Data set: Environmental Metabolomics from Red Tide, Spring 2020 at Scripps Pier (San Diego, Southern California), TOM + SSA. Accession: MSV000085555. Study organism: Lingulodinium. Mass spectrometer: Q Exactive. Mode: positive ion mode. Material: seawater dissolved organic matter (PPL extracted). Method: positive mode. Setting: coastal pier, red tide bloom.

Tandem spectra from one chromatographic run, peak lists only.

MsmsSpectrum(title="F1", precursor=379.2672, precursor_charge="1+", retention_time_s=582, peakList=[(79.055, 89), (81.070, 80), (91.055, 100), (93.070, 91), (95.086, 66), (105.070, 86), (107.086, 67), (117.070, 82), (119.086, 81), (129.070, 73), (131.086, 91), (133.101, 65), (143.086, 77), (169.101, 67)])

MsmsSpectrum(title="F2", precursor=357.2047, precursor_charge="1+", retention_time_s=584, peakList=[(79.055, 10), (81.070, 10), (91.055, 11), (93.070, 10), (105.070, 10), (107.086, 7), (117.070, 9), (119.086, 8), (129.070, 7), (131.086, 9), (145.101, 8), (193.084, 10), (339.196, 9), (357.203, 100)])

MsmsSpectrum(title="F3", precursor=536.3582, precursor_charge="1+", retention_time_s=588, peakList=[(86.097, 4), (104.107, 100), (132.102, 23), (178.107, 6), (536.359, 66)])

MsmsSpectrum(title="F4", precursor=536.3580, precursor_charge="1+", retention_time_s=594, peakList=[(86.097, 4), (104.107, 100), (132.102, 20), (536.358, 68)])

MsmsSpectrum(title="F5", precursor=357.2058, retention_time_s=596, peakList=[(79.055, 65), (81.070, 68), (91.055, 77), (93.070, 67), (95.086, 49), (105.070, 64), (109.065, 51), (117.070, 64), (119.086, 50), (129.070, 59), (131.086, 64), (143.086, 59), (339.194, 56), (357.204, 100)])

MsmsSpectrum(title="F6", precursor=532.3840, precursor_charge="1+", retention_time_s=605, peakList=[(86.097, 4), (95.086, 1), (104.107, 100), (132.102, 21), (532.385, 78)])

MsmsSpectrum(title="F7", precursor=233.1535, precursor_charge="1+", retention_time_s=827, peakList=[(84.960, 13), (105.070, 7), (119.086, 12), (121.065, 7), (131.086, 9), (145.101, 13), (158.928, 11), (159.081, 11), (173.132, 11), (176.938, 11), (187.148, 8), (204.933, 12), (215.143, 12), (233.153, 100)])
